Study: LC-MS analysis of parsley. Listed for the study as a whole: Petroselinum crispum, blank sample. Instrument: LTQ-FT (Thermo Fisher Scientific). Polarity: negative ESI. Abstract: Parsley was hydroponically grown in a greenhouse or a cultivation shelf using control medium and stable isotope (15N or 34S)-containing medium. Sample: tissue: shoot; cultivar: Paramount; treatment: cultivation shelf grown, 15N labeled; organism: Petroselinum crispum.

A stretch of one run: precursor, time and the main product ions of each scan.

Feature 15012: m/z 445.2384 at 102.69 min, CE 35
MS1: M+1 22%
148.856 : 97
207.118 : 45
222.976 : 67
243.264 : 167
247.107 : 55
269.124 : 59
274.744 : 44
283.268 : 40
303.158 : 115
315.188 : 156
317.208 : 67
319.169 : 52
329.083 : 125
359.435 : 78
369.250 : 71
376.443 : 49
381.019 : 1000
383.448 : 125
385.437 : 79
387.162 : 56
388.382 : 246
389.434 : 164
391.416 : 50
395.216 : 134
398.975 : 115
401.063 : 352
401.770 : 145
407.445 : 210
409.308 : 441
411.178 : 48
413.217 : 340
417.365 : 172
427.480 : 411
430.415 : 95
437.244 : 94
440.248 : 53

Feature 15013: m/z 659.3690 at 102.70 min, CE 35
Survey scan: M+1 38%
615.507 : 270
616.476 : 1000

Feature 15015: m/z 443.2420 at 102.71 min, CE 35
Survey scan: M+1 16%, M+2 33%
130.932 : 37
189.005 : 30
225.210 : 38
225.922 : 51
230.880 : 30
255.141 : 62
263.216 : 99
270.306 : 65
271.331 : 40
285.683 : 62
309.365 : 64
353.208 : 120
355.318 : 192
358.817 : 35
363.279 : 38
373.379 : 60
380.227 : 36
381.448 : 130
383.281 : 90
384.047 : 64
385.288 : 65
387.444 : 806
388.449 : 54
389.397 : 50
396.456 : 30
397.245 : 127
398.289 : 211
399.228 : 416
404.115 : 93
407.419 : 1000
413.375 : 60
414.423 : 55
424.460 : 362
426.392 : 113
428.972 : 34
437.162 : 98

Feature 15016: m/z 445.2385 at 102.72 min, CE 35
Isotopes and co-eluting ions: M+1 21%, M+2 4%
164.116 : 84
188.083 : 21
243.080 : 116
249.133 : 32
259.311 : 24
265.260 : 53
270.728 : 34
332.249 : 45
337.743 : 21
338.371 : 63
345.290 : 61
349.402 : 47
350.374 : 31
353.211 : 48
356.365 : 35
369.432 : 91
373.198 : 47
374.323 : 27
381.114 : 1000
382.456 : 39
388.404 : 183
399.208 : 153
401.381 : 607
406.284 : 24
408.482 : 55
409.421 : 289
417.065 : 74
418.305 : 23
425.058 : 38
427.434 : 352
428.513 : 60
430.331 : 151
431.287 : 26
437.433 : 81
439.240 : 94
440.180 : 28

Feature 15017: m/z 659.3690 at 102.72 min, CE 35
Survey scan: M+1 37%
615.465 : 433
616.511 : 1000

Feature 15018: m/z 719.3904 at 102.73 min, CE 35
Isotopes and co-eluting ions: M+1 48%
275.128 : 57
287.044 : 84
291.050 : 102
301.198 : 82
302.028 : 52
313.117 : 134
315.240 : 48
329.271 : 51
330.074 : 57
334.026 : 58
335.122 : 165
344.937 : 223
353.218 : 362
363.274 : 246
389.108 : 271
581.407 : 61
599.469 : 184
615.565 : 141
625.539 : 460
629.515 : 65
642.798 : 50
643.615 : 75
647.369 : 57
656.724 : 76
657.602 : 625
659.490 : 195
672.757 : 56
674.351 : 98
675.609 : 1000
682.469 : 82
683.493 : 56
686.597 : 66
687.649 : 74
700.657 : 245
701.472 : 952
703.699 : 58

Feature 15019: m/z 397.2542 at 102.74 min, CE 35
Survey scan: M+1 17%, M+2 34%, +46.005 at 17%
143.173 : 28
149.127 : 41
171.054 : 21
231.280 : 22
239.098 : 27
245.080 : 67
313.358 : 136
317.165 : 68
325.257 : 1000
337.374 : 119
339.301 : 148
343.365 : 994
345.146 : 23
353.390 : 474
354.032 : 30
355.084 : 84
356.291 : 37
360.936 : 21
361.872 : 25
363.266 : 23
365.264 : 30
366.209 : 84
367.239 : 57
370.052 : 37
375.358 : 33
377.258 : 57
378.702 : 167
379.437 : 439

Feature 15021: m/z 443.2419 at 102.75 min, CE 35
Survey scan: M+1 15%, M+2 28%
151.131 : 62
189.206 : 84
204.081 : 28
237.098 : 63
243.211 : 88
255.262 : 26
258.971 : 31
283.225 : 30
313.297 : 35
315.152 : 60
323.986 : 20
327.667 : 20
337.319 : 42
342.357 : 77
347.263 : 61
348.243 : 35
353.115 : 78
355.241 : 94
358.211 : 45
379.346 : 44
382.835 : 42
387.336 : 291
389.434 : 171
398.336 : 64
399.403 : 330
401.320 : 23
405.794 : 77
407.330 : 1000
425.446 : 521
427.504 : 27
428.388 : 58
435.461 : 55
437.350 : 38
439.353 : 79

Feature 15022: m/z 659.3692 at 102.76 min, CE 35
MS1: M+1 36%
615.478 : 395
616.488 : 1000

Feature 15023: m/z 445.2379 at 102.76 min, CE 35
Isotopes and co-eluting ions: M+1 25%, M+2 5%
145.186 : 36
151.953 : 52
179.211 : 31
181.138 : 34
191.135 : 58
208.993 : 55
215.196 : 86
235.275 : 51
247.159 : 55
250.875 : 35
275.254 : 68
287.344 : 61
289.311 : 95
300.250 : 37
307.307 : 34
329.273 : 53
341.304 : 35
347.340 : 65
353.145 : 83
355.409 : 32
377.232 : 58
381.122 : 1000
383.284 : 189
388.319 : 185
389.336 : 85
401.451 : 568
403.048 : 35
407.319 : 121
408.389 : 197
409.229 : 83
413.501 : 366
415.333 : 36
417.021 : 101
425.298 : 105
427.505 : 298
428.655 : 65

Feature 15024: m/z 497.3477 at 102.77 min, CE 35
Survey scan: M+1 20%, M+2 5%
141.091 : 426
166.977 : 240
185.103 : 1000
255.157 : 26
283.205 : 28
339.207 : 26
353.758 : 20
409.217 : 22
413.249 : 44
431.229 : 21
433.334 : 46
437.740 : 25
448.756 : 40
452.818 : 36
453.468 : 192
454.668 : 55
455.461 : 23
460.212 : 54
461.101 : 36
465.755 : 27
477.972 : 24
479.235 : 423
480.172 : 44

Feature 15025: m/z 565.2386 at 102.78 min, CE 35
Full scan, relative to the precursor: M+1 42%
477.281 : 1000
503.432 : 100
521.448 : 25
547.294 : 64

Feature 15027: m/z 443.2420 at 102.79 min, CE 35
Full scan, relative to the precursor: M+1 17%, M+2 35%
152.924 : 48
179.157 : 87
214.041 : 54
218.849 : 90
223.280 : 64
268.121 : 92
293.081 : 99
295.236 : 87
300.268 : 82
313.388 : 106
317.375 : 99
324.269 : 88
327.374 : 72
348.208 : 171
353.312 : 53
355.186 : 148
357.369 : 48
358.303 : 107
359.372 : 127
363.322 : 112
371.668 : 61
374.109 : 41
381.304 : 118
387.438 : 426
389.205 : 320
397.148 : 564
398.337 : 184
399.369 : 516
400.361 : 150
401.471 : 146
407.378 : 1000
423.389 : 94
425.433 : 819
427.498 : 150
437.498 : 69
438.227 : 87

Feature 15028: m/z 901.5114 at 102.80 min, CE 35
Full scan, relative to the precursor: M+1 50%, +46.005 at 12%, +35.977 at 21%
737.692 : 104
755.573 : 1000
827.567 : 26

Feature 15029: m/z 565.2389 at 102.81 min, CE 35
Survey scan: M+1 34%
476.440 : 121
477.358 : 1000
503.413 : 106
521.369 : 37
547.349 : 52

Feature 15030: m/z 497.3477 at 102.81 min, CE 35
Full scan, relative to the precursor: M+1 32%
141.029 : 391
167.018 : 129
184.998 : 1000
255.943 : 33
311.222 : 22
315.136 : 23
407.457 : 41
421.293 : 38
423.308 : 76
429.446 : 51
434.952 : 39
437.271 : 116
439.476 : 34
451.347 : 31
452.764 : 76
453.700 : 30
461.283 : 27
465.255 : 29
469.732 : 26
479.180 : 488
480.210 : 45
481.300 : 28

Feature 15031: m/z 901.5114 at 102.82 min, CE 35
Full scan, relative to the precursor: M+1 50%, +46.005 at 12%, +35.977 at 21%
737.551 : 85
738.681 : 49
755.595 : 1000
756.555 : 481
827.551 : 21

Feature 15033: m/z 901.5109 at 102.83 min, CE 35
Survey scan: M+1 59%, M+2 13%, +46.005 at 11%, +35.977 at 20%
737.606 : 114
755.593 : 1000
827.583 : 41

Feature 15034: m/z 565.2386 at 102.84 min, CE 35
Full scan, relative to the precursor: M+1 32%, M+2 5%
476.466 : 105
477.345 : 1000
503.397 : 80
521.133 : 44
547.318 : 63

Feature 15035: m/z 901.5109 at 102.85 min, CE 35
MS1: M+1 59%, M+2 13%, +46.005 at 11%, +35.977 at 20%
737.602 : 95
738.564 : 59
755.652 : 1000
756.600 : 547
827.671 : 22
828.597 : 22

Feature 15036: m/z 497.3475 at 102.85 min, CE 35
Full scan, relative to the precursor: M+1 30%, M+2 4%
141.078 : 314
159.178 : 26
166.971 : 223
185.107 : 1000
255.322 : 46
260.209 : 31
261.288 : 41
315.194 : 30
326.363 : 32
343.327 : 24
345.343 : 29
387.189 : 20
407.500 : 27
409.356 : 60
411.273 : 25
425.783 : 22
433.398 : 40
434.854 : 28
435.694 : 33
436.947 : 31
439.872 : 22
451.726 : 80
453.493 : 90
461.522 : 28
468.267 : 25
479.424 : 566
480.525 : 141

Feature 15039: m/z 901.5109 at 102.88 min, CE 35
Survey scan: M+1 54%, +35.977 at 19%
737.641 : 115
755.567 : 1000
827.656 : 24

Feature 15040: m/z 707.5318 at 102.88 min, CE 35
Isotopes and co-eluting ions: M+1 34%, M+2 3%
242.135 : 37
290.935 : 37
295.115 : 69
332.906 : 57
335.093 : 64
351.129 : 315
369.659 : 37
397.408 : 41
409.462 : 81
427.372 : 35
436.766 : 40
445.398 : 50
451.086 : 68
531.141 : 58
541.810 : 47
574.071 : 42
602.378 : 60
603.348 : 226
605.701 : 59
619.521 : 174
627.362 : 120
631.486 : 144
634.930 : 30
643.404 : 56
644.718 : 117
645.516 : 124
649.542 : 74
653.462 : 407
661.077 : 56
663.495 : 1000
671.334 : 327
673.514 : 52
675.332 : 156
682.586 : 32
689.343 : 383
690.086 : 187

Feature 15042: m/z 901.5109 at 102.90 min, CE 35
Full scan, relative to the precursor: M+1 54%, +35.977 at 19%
737.600 : 89
738.603 : 69
755.608 : 1000
756.590 : 651
828.648 : 23

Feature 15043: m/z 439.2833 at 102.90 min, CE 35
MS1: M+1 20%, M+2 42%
341.348 : 32
359.209 : 23
367.337 : 22
377.309 : 72
379.440 : 75
395.437 : 156
403.399 : 152
410.292 : 30
421.427 : 1000
433.364 : 21

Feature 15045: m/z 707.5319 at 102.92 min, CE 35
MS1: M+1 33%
227.042 : 40
247.211 : 67
291.176 : 47
299.372 : 679
307.322 : 45
351.315 : 220
359.164 : 39
390.810 : 45
419.378 : 53
447.776 : 44
523.325 : 39
536.500 : 74
553.592 : 113
587.828 : 43
595.632 : 37
597.863 : 65
599.457 : 37
603.390 : 123
620.677 : 40
627.553 : 78
633.701 : 65
645.087 : 178
645.890 : 87
647.896 : 104
649.072 : 213
653.446 : 604
661.305 : 209
662.275 : 141
663.493 : 1000
670.155 : 113
671.173 : 44
671.883 : 53
675.605 : 67
679.410 : 74
688.669 : 309
689.837 : 522

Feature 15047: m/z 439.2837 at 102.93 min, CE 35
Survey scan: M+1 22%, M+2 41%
170.954 : 112
185.235 : 71
195.219 : 117
222.979 : 63
227.063 : 123
256.135 : 209
279.049 : 147
281.340 : 62
283.297 : 56
285.158 : 235
291.352 : 77
311.295 : 81
315.272 : 112
331.318 : 52
334.794 : 81
339.237 : 54
351.013 : 97
351.691 : 62
356.234 : 53
359.000 : 160
364.168 : 45
365.296 : 112
367.410 : 437
377.362 : 412
378.818 : 165
380.296 : 153
381.949 : 126
387.229 : 61
395.459 : 864
396.440 : 232
397.202 : 124
403.425 : 1000
409.724 : 185
411.392 : 72
420.351 : 169
422.401 : 310

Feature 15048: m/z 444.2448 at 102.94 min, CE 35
145.822 : 67
151.079 : 46
157.102 : 60
179.175 : 102
205.077 : 93
205.998 : 31
302.668 : 54
306.146 : 100
321.116 : 48
324.211 : 56
329.101 : 190
344.250 : 80
346.301 : 257
349.406 : 140
354.018 : 110
357.983 : 49
369.733 : 89
371.357 : 86
387.405 : 710
388.429 : 252
389.192 : 119
390.397 : 126
397.331 : 123
399.264 : 491
400.295 : 152
401.305 : 51
402.481 : 41
404.108 : 39
407.480 : 548
408.349 : 468
414.256 : 172
416.325 : 97
425.459 : 1000
427.273 : 78
428.312 : 169
430.273 : 104

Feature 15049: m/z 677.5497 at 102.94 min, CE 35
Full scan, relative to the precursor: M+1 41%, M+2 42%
277.169 : 79
287.176 : 82
309.275 : 98
311.033 : 108
312.168 : 74
333.211 : 51
347.368 : 50
365.257 : 156
376.906 : 62
390.320 : 49
475.372 : 129
509.067 : 83
557.771 : 77
566.273 : 65
589.649 : 164
593.077 : 186
593.713 : 97
601.410 : 295
604.778 : 81
605.651 : 138
609.549 : 90
610.437 : 69
613.226 : 471
613.964 : 70
615.718 : 1000
617.847 : 57
619.919 : 98
623.281 : 122
631.195 : 179
633.442 : 384
636.525 : 64
641.589 : 135
649.943 : 90
658.929 : 273
659.788 : 795
660.616 : 56

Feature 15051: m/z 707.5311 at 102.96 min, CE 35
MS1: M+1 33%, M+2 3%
211.185 : 63
279.117 : 90
299.365 : 1000
345.213 : 63
351.176 : 81
359.132 : 51
387.287 : 75
479.484 : 116
483.278 : 52
507.787 : 52
535.370 : 49
537.478 : 44
559.537 : 117
579.595 : 48
602.880 : 56
603.508 : 140
605.197 : 84
615.948 : 60
625.308 : 53
629.676 : 61
633.491 : 62
634.783 : 54
639.343 : 123
644.156 : 86
644.875 : 218
645.750 : 99
648.260 : 152
653.271 : 525
660.350 : 58
661.615 : 50
663.344 : 984
665.521 : 77
671.193 : 145
675.611 : 48
688.894 : 169
689.794 : 306
